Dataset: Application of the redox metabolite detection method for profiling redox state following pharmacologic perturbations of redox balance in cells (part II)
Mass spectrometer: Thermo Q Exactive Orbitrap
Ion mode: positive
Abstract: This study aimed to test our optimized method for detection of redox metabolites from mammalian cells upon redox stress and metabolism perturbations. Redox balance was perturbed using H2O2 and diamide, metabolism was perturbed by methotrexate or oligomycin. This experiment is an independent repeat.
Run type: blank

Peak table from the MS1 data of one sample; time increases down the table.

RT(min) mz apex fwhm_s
3.89 238.200 4.2e4 42
3.89 87.092 4.2e4 15
3.89 359.237 4.0e4 22
3.89 410.186 4.0e4 39
3.89 475.382 3.6e4 20
3.89 170.129 3.5e4 9
3.89 365.207 3.5e4 11
3.89 665.464 3.3e4 11
3.93 304.175 4.4e4 44
3.93 212.085 4.4e4 39
3.93 232.169 4.4e4 55
3.93 190.050 4.2e4 15
3.93 378.358 4.2e4 17
3.93 112.087 4.1e4 11
3.93 155.154 4.0e4 13
3.93 297.242 3.7e4 22
3.93 198.112 3.6e4 22
3.93 476.306 3.6e4 13
3.93 180.159 3.5e4 22
3.93 296.926 3.5e4 11
3.93 740.637 3.4e4 9
3.93 115.075 3.4e4 11
3.93 184.889 3.3e4 22
3.93 334.331 3.0e4 11
3.96 249.206 4.1e4 26
3.96 405.300 3.9e4 20
3.96 279.180 3.8e4 13
3.96 577.413 3.4e4 11
3.96 293.196 3.3e4 9
4.00 74.098 4.2e4 11
4.00 152.118 4.1e4 11
4.00 278.269 4.1e4 28
4.00 308.206 3.4e4 48
4.00 357.147 2.8e4 9
4.04 169.086 3.7e4 9
4.04 463.147 3.6e4 11
4.04 374.903 3.4e4 11
4.04 440.943 3.2e4 11
4.04 371.315 3.0e4 9
4.07 144.175 4.3e4 15
